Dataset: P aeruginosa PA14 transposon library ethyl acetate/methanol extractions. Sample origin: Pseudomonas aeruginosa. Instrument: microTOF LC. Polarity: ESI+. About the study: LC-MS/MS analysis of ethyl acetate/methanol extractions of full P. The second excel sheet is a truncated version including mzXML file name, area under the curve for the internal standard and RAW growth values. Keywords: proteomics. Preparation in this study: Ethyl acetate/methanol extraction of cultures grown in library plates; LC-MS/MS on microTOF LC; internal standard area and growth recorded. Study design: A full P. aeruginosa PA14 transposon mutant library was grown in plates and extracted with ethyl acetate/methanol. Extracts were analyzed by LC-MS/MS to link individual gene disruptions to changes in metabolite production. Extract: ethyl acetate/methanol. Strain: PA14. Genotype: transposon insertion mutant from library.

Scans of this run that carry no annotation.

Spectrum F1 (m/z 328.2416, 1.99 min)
[70.0689,15]|[72.0823,18]|[84.0463,12]|[86.0998,100]|[112.1023,9]|
[116.0753,70]|[149.0710,8]|[176.0549,9]|[183.1537,20]|[185.1655,67]|
[210.0777,8]|[211.0860,9]|[213.1280,46]|[214.1283,11]|[215.1318,9]|
[229.1573,50]|[235.1577,8]|[317.1191,9]

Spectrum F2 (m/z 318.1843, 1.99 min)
[70.0672,23]|[84.0852,15]|[87.1065,12]|[98.0617,21]|[115.0915,14]|
[120.0840,14]|[127.0031,15]|[153.1024,32]|[181.1001,14]|[199.1100,14]|
[217.1354,17]|[227.1176,50]|[244.1701,42]|[245.1741,16]|[255.1166,21]|
[256.1131,21]|[283.1306,16]|[300.1747,100]

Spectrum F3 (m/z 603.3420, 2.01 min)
[70.0672,4]|[136.0787,4]|[147.0814,9]|[169.1348,8]|[197.1297,25]|
[226.1258,4]|[227.1079,7]|[229.1195,4]|[233.1324,4]|[243.1404,4]|
[244.1350,100]|[245.1332,8]|[261.1295,11]|[346.1273,4]|[360.1932,9]|
[407.1969,15]|[504.2477,5]|[536.2652,6]

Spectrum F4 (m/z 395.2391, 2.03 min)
[86.0981,11]|[110.0752,55]|[130.0561,8]|[155.0959,37]|[167.1212,9]|
[207.1252,11]|[217.1235,25]|[218.1173,8]|[221.1084,12]|[245.1255,13]|
[248.1141,16]|[249.1064,12]|[266.1304,100]|[267.1329,11]|[275.1959,8]|
[296.1590,9]|[334.1769,9]|[363.1804,20]

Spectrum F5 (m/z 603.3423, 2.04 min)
[126.0566,4]|[136.0768,3]|[147.0769,16]|[169.1354,7]|[197.1310,18]|
[198.1339,3]|[227.1098,4]|[233.1307,10]|[244.1332,100]|[245.1345,8]|
[261.1233,5]|[326.1848,3]|[360.1925,6]|[407.1944,12]|[408.2029,4]|
[457.2505,5]|[504.2503,4]|[505.2470,3]

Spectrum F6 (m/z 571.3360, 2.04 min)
[70.0682,3]|[86.1021,3]|[102.0533,2]|[133.0648,5]|[197.1380,5]|
[213.0891,16]|[215.1416,51]|[216.1458,3]|[217.1336,2]|[225.1251,9]|
[230.1183,100]|[231.1191,12]|[232.1176,2]|[243.1366,24]|[244.1391,5]|
[329.1862,4]|[342.1844,2]|[428.2109,3]

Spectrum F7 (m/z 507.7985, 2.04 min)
[191.0918,15]|[213.1225,37]|[217.1234,100]|[235.1213,14]|[246.1232,20]|
[266.1315,29]|[314.1717,99]|[327.1641,15]|[328.1418,16]|[328.6898,17]|
[339.2106,13]|[345.1738,17]|[363.1836,32]|[431.2616,13]|[446.2157,18]|
[473.2358,26]|[474.2169,22]|[491.2357,16]

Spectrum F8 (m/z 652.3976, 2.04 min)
[181.1024,5]|[208.1088,10]|[209.1008,3]|[213.1240,6]|[217.1223,26]|
[226.1204,8]|[276.1748,5]|[314.1744,100]|[315.1761,16]|[321.1943,6]|
[322.1820,15]|[323.1829,3]|[339.2037,21]|[340.2032,5]|[427.2552,3]|
[436.2533,4]|[463.1666,3]|[634.3547,16]

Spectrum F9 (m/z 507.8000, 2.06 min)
[110.0759,17]|[191.0860,19]|[207.1110,19]|[209.1010,17]|[213.1269,22]|
[217.1222,100]|[235.1245,16]|[237.1188,16]|[266.1285,26]|[314.1741,77]|
[328.1826,21]|[345.1715,15]|[346.1633,32]|[363.1834,21]|[473.2305,17]|
[474.2155,28]|[476.2690,14]|[491.2351,17]

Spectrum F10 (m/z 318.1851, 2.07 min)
[70.0707,17]|[101.1085,17]|[102.0979,27]|[120.0801,50]|[125.0753,24]|
[147.1162,20]|[153.1051,45]|[163.0833,17]|[169.0799,30]|[186.0984,22]|
[190.1288,20]|[217.1322,29]|[227.1233,73]|[244.1674,29]|[255.1175,29]|
[300.1781,100]|[301.1720,47]|[315.1808,17]

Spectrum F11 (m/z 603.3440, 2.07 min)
[72.0822,3]|[136.0785,3]|[147.0795,13]|[169.1385,13]|[197.1324,18]|
[198.1385,2]|[227.1043,4]|[233.1339,5]|[244.1339,100]|[245.1372,13]|
[246.1357,3]|[261.1248,5]|[342.1865,4]|[360.1928,4]|[407.1972,14]|
[408.1985,3]|[457.2586,2]|[504.2430,4]

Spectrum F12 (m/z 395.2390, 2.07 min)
[110.0759,89]|[155.0954,63]|[156.0780,13]|[183.1488,15]|[207.1362,13]|
[217.1247,44]|[218.1298,17]|[221.1014,16]|[248.1134,17]|[249.1035,68]|
[266.1298,100]|[300.1409,15]|[328.1463,18]|[334.1920,14]|[339.2077,19]|
[340.2050,15]|[345.1730,33]|[363.1855,27]

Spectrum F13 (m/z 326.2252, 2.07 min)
[70.0696,20]|[86.0994,20]|[116.0759,23]|[156.1019,9]|[162.0511,9]|
[183.1485,53]|[185.1659,26]|[193.0670,9]|[199.1099,11]|[204.1059,9]|
[208.1087,20]|[209.1027,15]|[214.1252,29]|[215.1386,22]|[229.1577,100]|
[254.1581,9]|[271.7593,9]|[322.1757,8]

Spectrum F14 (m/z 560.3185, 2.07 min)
[70.0708,2]|[74.0654,2]|[86.1015,3]|[140.0695,4]|[158.0775,3]|
[168.0726,2]|[187.0718,4]|[199.1114,5]|[203.1082,29]|[211.1470,2]|
[217.1230,100]|[218.1242,10]|[231.1022,60]|[232.1041,6]|[245.1155,4]|
[263.1482,3]|[326.1716,3]|[330.2095,6]

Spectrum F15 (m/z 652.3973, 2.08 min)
[180.1169,11]|[183.1548,11]|[195.1184,13]|[208.1128,13]|[209.0953,8]|
[213.1134,7]|[217.1224,39]|[244.1290,7]|[276.1747,13]|[314.1746,100]|
[315.1713,35]|[321.1938,12]|[322.1822,28]|[339.2096,26]|[340.2050,7]|
[391.2311,12]|[436.2552,13]|[634.3564,25]

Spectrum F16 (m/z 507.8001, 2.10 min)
[70.0692,19]|[110.0762,20]|[155.0976,27]|[181.1021,18]|[191.0837,18]|
[208.1136,15]|[213.1260,25]|[217.1223,100]|[237.1225,14]|[266.1275,36]|
[314.1746,72]|[328.1811,15]|[345.1739,24]|[346.1568,20]|[363.1814,26]|
[473.2317,14]|[474.2203,41]|[491.2338,13]

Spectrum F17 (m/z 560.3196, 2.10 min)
[70.0627,3]|[86.1001,3]|[98.0616,4]|[102.0577,4]|[185.0965,2]|
[187.0799,4]|[203.1063,29]|[204.1054,8]|[217.1232,100]|[218.1261,10]|
[229.1552,3]|[231.1023,57]|[232.1100,8]|[245.1177,9]|[316.1773,3]|
[339.2415,3]|[360.2080,3]|[368.1787,3]

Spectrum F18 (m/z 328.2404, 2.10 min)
[70.0691,6]|[72.0822,6]|[84.0813,4]|[86.0950,4]|[116.0760,10]|
[152.1059,4]|[161.0302,6]|[169.1337,9]|[183.1493,16]|[185.1682,5]|
[198.1216,4]|[199.1188,5]|[208.1200,5]|[215.1430,14]|[226.1349,5]|
[229.1589,100]|[230.1626,21]|[235.1183,4]

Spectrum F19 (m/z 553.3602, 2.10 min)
[70.0665,4]|[86.0980,7]|[110.0733,3]|[147.0816,9]|[169.1393,3]|
[183.1516,10]|[201.1297,3]|[211.1473,20]|[212.1103,12]|[227.1097,4]|
[229.1602,4]|[244.1330,100]|[245.1341,13]|[310.1269,3]|[310.2075,5]|
[343.2059,3]|[382.2766,3]|[440.2503,4]

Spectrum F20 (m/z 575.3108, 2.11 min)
[136.0743,17]|[165.0673,14]|[195.1213,19]|[203.1053,14]|[213.1282,18]|
[216.0954,22]|[217.1314,35]|[218.1408,17]|[229.1525,12]|[234.1178,23]|
[244.1276,23]|[245.1320,54]|[251.1487,12]|[316.1320,14]|[331.1700,75]|
[413.2273,13]|[428.2173,100]|[429.2157,33]

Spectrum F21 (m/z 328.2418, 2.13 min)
[70.0682,10]|[72.0792,8]|[86.0983,23]|[103.0728,5]|[116.0783,7]|
[124.0536,5]|[180.1209,4]|[183.1480,15]|[184.1556,7]|[185.1579,5]|
[195.0828,5]|[207.1131,5]|[213.1273,8]|[214.9748,5]|[215.1400,27]|
[229.1553,100]|[230.1614,16]|[231.1647,4]

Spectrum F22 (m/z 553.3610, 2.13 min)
[130.0569,3]|[147.0798,15]|[169.1368,5]|[183.1504,10]|[197.1338,4]|
[211.1456,21]|[212.1448,2]|[213.1236,2]|[227.1077,5]|[229.1571,3]|
[244.1330,100]|[245.1349,12]|[246.1388,2]|[282.2195,4]|[292.2059,3]|
[310.2229,4]|[343.2006,4]|[440.2557,5]

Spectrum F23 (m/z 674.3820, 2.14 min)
[143.1231,4]|[147.0789,12]|[148.0841,4]|[171.1195,5]|[217.0829,2]|
[227.0984,5]|[233.1315,14]|[244.1341,100]|[245.1368,6]|[246.1345,3]|
[261.1273,10]|[262.1113,3]|[268.1711,8]|[314.1601,2]|[407.1929,6]|
[447.2680,2]|[504.2494,15]|[542.5384,2]

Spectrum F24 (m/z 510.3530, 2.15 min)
[110.0733,11]|[116.0739,7]|[171.1502,18]|[191.0899,12]|[197.1342,8]|
[199.1502,14]|[209.0901,8]|[213.1266,100]|[217.1166,18]|[235.1219,14]|
[237.1132,7]|[266.1306,11]|[314.1719,14]|[345.1684,8]|[346.1577,8]|
[347.1535,11]|[473.2295,11]|[491.2429,7]

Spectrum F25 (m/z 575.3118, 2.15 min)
[70.0678,27]|[98.0680,11]|[120.0834,20]|[147.0851,11]|[213.1317,27]|
[216.1034,15]|[217.1372,49]|[218.1359,18]|[226.1167,18]|[245.1394,36]|
[314.1515,20]|[326.2091,15]|[331.1673,37]|[342.1831,12]|[428.2201,100]|
[447.2674,11]|[470.2455,12]|[575.3116,16]

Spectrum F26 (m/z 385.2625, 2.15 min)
[70.0606,9]|[71.0738,10]|[86.1014,9]|[102.0593,11]|[127.0921,18]|
[155.0828,38]|[163.0914,10]|[172.0100,10]|[183.1488,9]|[192.1911,8]|
[197.1359,8]|[211.1488,8]|[213.0922,9]|[215.1425,100]|[229.1552,9]|
[244.0928,11]|[259.1415,10]|[272.1715,17]

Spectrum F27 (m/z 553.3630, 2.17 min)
[70.0688,2]|[86.0999,2]|[130.0524,1]|[147.0797,14]|[169.1358,2]|
[183.1520,13]|[197.1311,2]|[211.1475,18]|[212.1502,4]|[227.1066,4]|
[244.1343,100]|[245.1360,10]|[246.1386,1]|[292.2054,1]|[310.2148,4]|
[343.2039,2]|[407.2703,1]|[440.2523,2]

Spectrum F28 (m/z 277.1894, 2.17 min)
[70.0697,42]|[84.0458,23]|[85.0484,10]|[86.0992,40]|[110.0732,13]|
[115.0932,19]|[130.0508,49]|[147.0815,22]|[151.1199,18]|[169.1369,28]|
[183.1519,100]|[184.1554,23]|[197.1246,18]|[211.1482,67]|[212.1496,15]|
[227.1073,45]|[244.1342,49]|[264.2104,20]

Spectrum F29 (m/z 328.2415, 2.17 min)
[70.0671,7]|[86.1021,6]|[98.0615,4]|[104.0586,6]|[120.0606,6]|
[130.1033,5]|[140.0889,5]|[173.0397,5]|[173.0984,5]|[183.1505,12]|
[199.1366,5]|[213.1001,6]|[215.1431,100]|[216.1450,5]|[217.1436,5]|
[229.1599,27]|[230.1643,7]|[319.1195,6]

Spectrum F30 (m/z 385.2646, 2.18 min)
[70.0684,15]|[110.0665,6]|[127.0911,20]|[155.0843,51]|[169.1376,7]|
[171.1081,7]|[183.1432,10]|[187.0733,9]|[209.0899,8]|[211.1452,6]|
[215.1412,100]|[216.1481,8]|[234.1124,6]|[241.1045,7]|[244.1376,11]|
[254.1471,8]|[265.1893,6]|[272.1631,31]

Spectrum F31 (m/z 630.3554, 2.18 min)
[129.1081,4]|[147.0802,16]|[171.1194,4]|[222.1198,4]|[226.1254,6]|
[227.1107,8]|[240.1387,5]|[243.1390,5]|[244.1320,100]|[245.1350,14]|
[314.1682,4]|[329.1960,5]|[369.1952,10]|[373.2075,6]|[387.2010,8]|
[391.1975,11]|[392.1984,8]|[415.2147,9]

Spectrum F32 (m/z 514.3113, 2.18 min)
[70.0671,9]|[155.0838,33]|[156.0853,11]|[187.0773,14]|[197.1286,18]|
[229.1600,13]|[243.1438,21]|[244.1307,14]|[256.1307,14]|[261.1492,11]|
[284.1299,65]|[285.1303,13]|[302.1349,16]|[318.1583,11]|[355.2051,15]|
[383.1937,13]|[415.2180,100]|[416.2196,20]

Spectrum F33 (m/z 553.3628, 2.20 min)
[70.0677,6]|[120.0841,5]|[130.0571,5]|[136.0751,5]|[147.0818,10]|
[169.1391,5]|[183.1527,17]|[211.1467,19]|[212.1464,3]|[227.1054,5]|
[229.1588,5]|[244.1332,100]|[245.1270,14]|[283.1430,4]|[310.2134,6]|
[325.1903,4]|[343.2005,4]|[440.2392,3]

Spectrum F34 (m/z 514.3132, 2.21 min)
[155.0848,47]|[156.0835,6]|[169.1371,21]|[187.0778,10]|[197.1337,22]|
[213.0972,7]|[229.1613,20]|[243.1356,12]|[254.1479,6]|[256.1325,17]|
[261.1520,13]|[266.1120,9]|[284.1271,100]|[285.1345,7]|[302.1363,10]|
[355.1950,11]|[415.2203,59]|[416.2348,13]

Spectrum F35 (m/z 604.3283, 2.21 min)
[116.0770,13]|[136.0790,32]|[169.1372,50]|[170.1391,8]|[197.1315,35]|
[201.1289,9]|[227.1050,73]|[233.1329,51]|[245.1154,16]|[261.1269,100]|
[262.1313,11]|[326.1759,83]|[327.1782,15]|[360.1956,52]|[441.2356,36]|
[461.2437,12]|[489.2383,54]|[490.2414,13]

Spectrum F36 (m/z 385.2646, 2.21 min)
[70.0671,23]|[103.0597,11]|[110.0732,20]|[127.0920,27]|[142.1561,13]|
[155.0887,55]|[181.1317,11]|[202.1071,13]|[215.1440,100]|[216.1448,11]|
[226.1549,21]|[244.1667,15]|[261.0019,12]|[272.1668,37]|[273.1622,13]|
[354.1840,13]|[354.6761,11]|[356.8162,17]

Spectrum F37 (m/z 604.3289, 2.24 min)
[116.0751,15]|[136.0789,47]|[169.1361,96]|[197.1328,49]|[227.1060,77]|
[229.1189,20]|[233.1330,60]|[245.1140,12]|[261.1284,100]|[262.1285,10]|
[326.1753,91]|[327.1802,11]|[342.1812,10]|[360.1960,34]|[441.2365,33]|
[461.2418,18]|[489.2365,58]|[490.2371,28]

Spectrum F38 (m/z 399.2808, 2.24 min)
[70.0703,17]|[138.1342,5]|[143.1203,10]|[156.1019,6]|[170.1258,5]|
[183.1465,15]|[184.1209,4]|[201.1387,4]|[211.1581,7]|[220.0608,4]|
[229.1606,100]|[230.1629,16]|[250.0991,5]|[262.1361,4]|[291.1667,6]|
[293.0842,4]|[341.1932,5]|[387.0023,5]

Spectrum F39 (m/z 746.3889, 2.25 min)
[130.0598,12]|[147.1160,19]|[195.0813,46]|[199.1098,13]|[216.1540,15]|
[217.1352,94]|[218.1422,24]|[226.1574,52]|[244.1694,100]|[245.1678,38]|
[292.1293,22]|[296.1368,14]|[328.1446,12]|[475.2258,29]|[486.2615,14]|
[577.7155,14]|[663.6270,14]|[682.3632,43]

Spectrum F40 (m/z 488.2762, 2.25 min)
[120.0865,18]|[129.0727,10]|[130.0453,9]|[147.0792,23]|[151.1247,9]|
[157.1069,17]|[174.0980,9]|[199.1367,10]|[211.1413,12]|[213.0816,9]|
[217.1379,86]|[218.1393,14]|[233.1338,21]|[244.1340,91]|[245.1247,59]|
[319.0515,9]|[341.1855,100]|[342.1910,24]

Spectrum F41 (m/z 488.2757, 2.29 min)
[70.0691,13]|[120.0869,23]|[136.0790,14]|[147.0773,33]|[148.0683,8]|
[183.1480,9]|[199.1145,11]|[217.1347,41]|[227.0969,10]|[233.1291,23]|
[244.1323,100]|[245.1307,69]|[246.1226,22]|[261.1249,9]|[262.1563,9]|
[324.1494,9]|[341.1833,64]|[342.1866,11]

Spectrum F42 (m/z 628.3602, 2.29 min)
[133.0645,10]|[155.0854,28]|[162.0913,9]|[186.1241,11]|[188.0772,10]|
[197.1266,9]|[217.1236,11]|[218.1262,15]|[243.1461,16]|[244.1690,14]|
[264.1314,9]|[284.1304,25]|[285.1283,11]|[311.1398,10]|[314.1764,19]|
[316.1607,10]|[415.2204,100]|[416.2233,21]

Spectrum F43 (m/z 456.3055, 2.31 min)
[70.0685,10]|[115.0899,19]|[129.0729,7]|[132.1079,9]|[169.1376,41]|
[181.0973,7]|[197.1332,38]|[198.1268,37]|[226.1242,100]|[242.1533,54]|
[243.1394,35]|[244.1333,18]|[260.1628,29]|[261.1698,8]|[307.1684,8]|
[340.1884,30]|[357.2189,83]|[358.2187,20]

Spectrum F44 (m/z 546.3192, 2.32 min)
[72.0804,8]|[116.0740,18]|[136.0795,19]|[143.1201,13]|[172.1155,5]|
[226.1207,7]|[229.1599,6]|[233.1328,100]|[234.1320,7]|[261.1282,65]|
[262.1281,12]|[268.1693,9]|[279.1335,22]|[314.1664,5]|[329.1613,6]|
[345.1725,6]|[376.1884,13]|[377.1870,7]

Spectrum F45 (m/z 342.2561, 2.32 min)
[70.0685,13]|[86.1018,7]|[120.0885,3]|[168.0782,10]|[178.0648,5]|
[183.1511,11]|[185.0995,4]|[210.0773,3]|[211.0885,10]|[213.0908,4]|
[226.0104,4]|[228.0988,6]|[229.1607,100]|[230.1576,15]|[267.1028,4]|
[268.1248,4]|[280.2201,4]|[300.1169,4]

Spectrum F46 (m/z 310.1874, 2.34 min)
[70.0679,27]|[84.0848,9]|[104.0580,29]|[120.0849,36]|[130.0915,22]|
[147.1161,52]|[155.1236,8]|[170.0673,7]|[199.1162,11]|[209.1333,11]|
[217.1367,41]|[219.1442,7]|[226.1617,24]|[227.1413,9]|[228.1412,7]|
[244.1689,100]|[245.1661,13]|[300.1699,16]

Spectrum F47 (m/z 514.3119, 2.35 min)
[72.0825,6]|[136.0815,6]|[139.0496,5]|[150.0528,6]|[157.1037,5]|
[159.0835,19]|[183.1469,9]|[187.0713,17]|[211.1517,6]|[217.1268,6]|
[229.1583,100]|[230.1556,17]|[232.0685,5]|[263.1171,7]|[268.1142,6]|
[270.1534,7]|[328.2481,5]|[369.1913,5]

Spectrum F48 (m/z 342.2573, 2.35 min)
[70.0691,12]|[86.0979,17]|[87.0468,11]|[110.0731,8]|[138.0741,7]|
[183.1618,8]|[191.0612,7]|[197.1297,9]|[199.1858,8]|[201.1746,7]|
[210.0864,17]|[211.0901,7]|[214.1527,7]|[229.1604,100]|[230.1657,15]|
[231.1609,8]|[298.1142,7]|[324.1495,7]

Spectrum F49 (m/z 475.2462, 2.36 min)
[70.0686,5]|[120.0833,4]|[126.0590,4]|[154.0536,4]|[159.0651,6]|
[171.0787,31]|[172.0826,10]|[183.1532,7]|[185.0912,3]|[187.1081,4]|
[193.0932,3]|[211.1503,4]|[219.0823,26]|[220.0888,5]|[229.1576,100]|
[230.1629,5]|[340.1926,3]|[413.1748,3]

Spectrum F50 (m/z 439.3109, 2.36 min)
[70.0670,12]|[98.0636,16]|[116.0760,14]|[120.0815,12]|[147.1127,11]|
[158.0773,12]|[183.1526,87]|[201.1291,10]|[211.1511,27]|[227.1040,17]|
[229.1625,58]|[230.1505,11]|[244.1665,11]|[249.1017,12]|[326.2081,100]|
[333.0933,13]|[337.1543,11]|[418.6870,12]

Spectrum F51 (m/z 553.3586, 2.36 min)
[70.0680,27]|[167.0852,23]|[183.1527,12]|[210.1603,13]|[211.1485,17]|
[212.1056,58]|[213.1264,11]|[227.1137,11]|[229.1585,100]|[230.1516,18]|
[245.1229,16]|[309.1486,21]|[310.1790,10]|[325.1902,36]|[326.1879,11]|
[343.2008,11]|[344.1708,12]|[440.2571,27]

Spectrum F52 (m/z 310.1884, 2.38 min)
[70.0675,22]|[84.0833,16]|[104.0579,14]|[120.0847,23]|[121.0823,8]|
[125.0755,6]|[130.0871,22]|[147.1144,47]|[153.1043,10]|[209.1318,4]|
[217.1391,35]|[218.1406,7]|[226.1602,12]|[227.1396,7]|[244.1686,100]|
[245.1415,10]|[300.1763,7]|[301.1871,7]

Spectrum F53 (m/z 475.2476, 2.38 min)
[70.0698,3]|[104.0585,1]|[126.0582,2]|[153.0706,2]|[154.0498,3]|
[159.0631,4]|[171.0785,18]|[172.0824,2]|[183.1477,5]|[199.0704,1]|
[201.0790,2]|[219.0824,15]|[220.0826,2]|[221.0859,1]|[229.0726,1]|
[229.1570,100]|[230.1592,12]|[247.0788,2]

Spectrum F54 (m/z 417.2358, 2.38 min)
[70.0655,7]|[96.0769,3]|[116.0749,4]|[120.0867,8]|[127.0906,37]|
[128.0945,12]|[155.0857,100]|[202.1158,5]|[205.0992,3]|[217.1357,5]|
[229.1560,4]|[244.1612,6]|[263.1422,7]|[274.1671,6]|[287.1229,4]|
[302.1474,4]|[303.1428,4]|[374.1681,4]

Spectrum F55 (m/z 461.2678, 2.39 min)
[70.0680,10]|[86.0978,3]|[101.0718,3]|[147.0770,3]|[155.0837,3]|
[157.1011,22]|[158.1069,4]|[169.1391,3]|[183.1497,3]|[185.0992,3]|
[205.1030,24]|[206.1102,4]|[215.1425,4]|[229.1588,100]|[230.1624,8]|
[263.1439,11]|[264.1453,3]|[360.1965,8]

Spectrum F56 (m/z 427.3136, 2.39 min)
[70.0684,9]|[72.0874,3]|[86.0999,7]|[167.1510,3]|[169.1345,10]|
[183.1520,9]|[184.1495,2]|[185.1667,10]|[186.1722,3]|[189.1100,3]|
[197.1272,13]|[211.1475,11]|[212.1461,3]|[213.1692,2]|[215.1415,100]|
[216.1434,12]|[229.1585,7]|[310.2089,2]

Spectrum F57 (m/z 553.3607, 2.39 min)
[167.0895,16]|[183.1517,8]|[195.0749,5]|[211.1451,11]|[212.1059,48]|
[213.1147,11]|[229.1562,100]|[230.1556,17]|[245.1213,6]|[283.1771,6]|
[307.1717,8]|[308.1682,9]|[309.1496,22]|[325.1878,27]|[326.1815,7]|
[343.1964,12]|[440.2490,18]|[441.2527,6]

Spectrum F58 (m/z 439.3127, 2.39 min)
[70.0700,18]|[86.1001,24]|[102.0654,9]|[116.0748,9]|[126.0590,10]|
[181.1004,9]|[183.1524,57]|[184.1551,11]|[211.1464,61]|[212.1490,8]|
[229.1575,100]|[230.1678,11]|[296.2348,9]|[326.2110,87]|[327.2118,31]|
[371.7061,8]|[376.2054,8]|[411.1943,8]

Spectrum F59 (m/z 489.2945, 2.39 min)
[70.0688,11]|[116.0716,11]|[120.0813,13]|[136.0785,42]|[181.0970,9]|
[183.1526,68]|[184.1598,8]|[211.1479,100]|[229.1598,11]|[233.1328,95]|
[234.1382,13]|[245.1329,11]|[261.1260,77]|[263.1395,22]|[279.1382,52]|
[280.1436,11]|[374.2036,7]|[376.1892,23]

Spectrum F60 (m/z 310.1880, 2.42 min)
[70.0692,34]|[84.0824,17]|[110.0733,10]|[120.0856,29]|[130.0889,15]|
[131.0926,19]|[135.0958,11]|[147.1178,44]|[181.1004,26]|[211.0395,14]|
[217.1355,66]|[226.1544,19]|[227.1429,12]|[244.1728,100]|[245.1417,23]|
[246.1566,10]|[300.1719,29]|[301.1794,22]

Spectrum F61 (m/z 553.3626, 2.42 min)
[70.0688,6]|[86.0980,5]|[167.0827,8]|[183.1512,19]|[184.1141,10]|
[195.0830,8]|[211.1469,22]|[212.1071,51]|[229.1590,100]|[230.1638,14]|
[239.1425,9]|[267.1396,11]|[308.1654,8]|[309.1519,20]|[325.1914,27]|
[326.1803,13]|[343.2028,11]|[440.2549,23]

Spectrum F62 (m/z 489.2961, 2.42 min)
[86.1003,6]|[116.0752,19]|[136.0775,26]|[137.0787,10]|[183.1539,52]|
[201.1270,6]|[211.1485,78]|[212.1502,10]|[229.1571,9]|[233.1314,100]|
[234.1352,7]|[245.1377,13]|[261.1284,77]|[262.1245,11]|[263.1417,22]|
[279.1360,35]|[374.2127,10]|[376.1974,13]

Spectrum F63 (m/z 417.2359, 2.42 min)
[113.0762,5]|[116.0766,11]|[120.0817,5]|[124.0677,7]|[127.0911,68]|
[128.0929,6]|[155.0846,100]|[202.1073,6]|[217.1298,6]|[253.1326,8]|
[254.1376,5]|[257.1341,6]|[263.1325,7]|[283.2268,6]|[284.1824,5]|
[297.1579,6]|[360.1893,6]|[368.6532,6]

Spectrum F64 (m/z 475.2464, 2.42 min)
[70.0694,5]|[126.0602,7]|[129.1093,8]|[157.1070,5]|[171.0747,16]|
[180.0867,8]|[197.1269,6]|[207.1497,6]|[219.0811,12]|[229.1586,100]|
[230.1582,9]|[239.0936,6]|[244.1604,5]|[264.1526,6]|[323.0950,7]|
[379.1672,8]|[391.2399,6]|[434.1938,5]

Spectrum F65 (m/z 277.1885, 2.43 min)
[70.0656,35]|[86.1024,16]|[111.0250,21]|[122.0640,21]|[125.0728,30]|
[130.0889,16]|[150.0609,18]|[167.0823,100]|[183.0820,19]|[183.1487,49]|
[184.1164,17]|[194.1029,18]|[195.0819,66]|[196.0845,19]|[212.1076,44]|
[228.0853,22]|[229.1557,42]|[239.1485,32]

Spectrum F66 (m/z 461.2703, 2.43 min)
[70.0690,18]|[157.0943,9]|[169.1333,26]|[183.1303,11]|[197.1281,35]|
[225.1777,13]|[229.1554,20]|[233.1383,12]|[245.1219,9]|[263.1451,96]|
[264.1465,12]|[265.1481,13]|[348.1834,21]|[360.1953,100]|[361.1960,25]|
[415.3552,12]|[444.2667,10]|[461.2761,14]

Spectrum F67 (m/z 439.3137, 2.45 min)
[70.0693,12]|[86.1005,5]|[98.0624,18]|[126.0566,3]|[167.1568,4]|
[183.1514,28]|[184.1487,4]|[195.1184,5]|[211.1465,35]|[212.1495,8]|
[229.1586,100]|[230.1626,9]|[231.1598,2]|[241.1544,3]|[317.1418,2]|
[326.2122,85]|[327.2150,8]|[386.8396,3]

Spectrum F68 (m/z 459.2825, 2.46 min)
[70.0688,20]|[129.1094,6]|[157.0991,5]|[167.1212,7]|[169.1393,53]|
[170.1438,5]|[195.1161,7]|[197.1324,22]|[198.1286,5]|[229.1577,16]|
[263.1439,100]|[264.1441,26]|[307.1301,5]|[342.1898,5]|[348.1810,13]|
[360.1957,78]|[361.2034,14]|[362.2019,5]

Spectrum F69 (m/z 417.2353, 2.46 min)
[70.0672,7]|[116.0748,10]|[120.0795,6]|[127.0917,40]|[130.0526,7]|
[155.0851,100]|[156.0898,8]|[203.0782,7]|[217.1397,11]|[229.1650,6]|
[241.0889,7]|[258.0755,7]|[263.1384,8]|[274.1562,12]|[278.8137,9]|
[284.1433,10]|[302.1567,9]|[365.1247,6]

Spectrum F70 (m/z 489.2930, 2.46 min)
[70.0725,10]|[136.0810,29]|[179.1214,7]|[201.1261,9]|[211.1423,8]|
[229.1577,100]|[230.1579,9]|[233.1314,32]|[235.1460,17]|[245.1302,30]|
[247.0512,9]|[253.1476,14]|[261.1274,16]|[263.1422,26]|[280.1458,7]|
[307.0966,7]|[311.1537,8]|[364.1266,7]

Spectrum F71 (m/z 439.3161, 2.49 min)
[70.0694,8]|[86.0989,10]|[87.1064,3]|[98.0621,10]|[126.0593,6]|
[183.1517,40]|[184.1546,4]|[195.1164,6]|[211.1485,23]|[212.1506,3]|
[213.1299,6]|[229.1600,100]|[230.1635,11]|[231.1640,2]|[246.1253,2]|
[324.2280,4]|[326.2117,79]|[327.2137,12]

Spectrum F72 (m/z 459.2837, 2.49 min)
[70.0671,15]|[98.0637,8]|[138.0518,7]|[157.0962,12]|[169.1376,40]|
[170.1395,8]|[195.1155,12]|[197.1311,19]|[198.1357,7]|[229.1596,10]|
[263.1449,100]|[264.0591,8]|[264.1474,18]|[265.1551,8]|[333.1520,7]|
[360.1954,73]|[361.2038,12]|[362.2013,7]

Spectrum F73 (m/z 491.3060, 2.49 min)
[70.0671,6]|[116.0714,7]|[136.0790,32]|[183.1518,8]|[211.1474,10]|
[212.1336,5]|[217.1373,7]|[229.1602,100]|[230.1660,17]|[231.1718,6]|
[233.1306,10]|[234.1321,5]|[235.1460,13]|[237.1632,6]|[263.1452,14]|
[279.1329,7]|[344.1803,10]|[376.1940,7]

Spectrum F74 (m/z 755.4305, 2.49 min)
[184.1081,14]|[195.0806,14]|[203.0732,11]|[212.1079,83]|[213.1111,22]|
[226.1223,9]|[229.1593,100]|[230.1594,16]|[309.1575,11]|[316.1580,10]|
[343.1975,13]|[354.1667,12]|[414.1724,8]|[423.2259,8]|[440.2540,93]|
[441.2535,22]|[472.2529,9]|[527.2471,14]
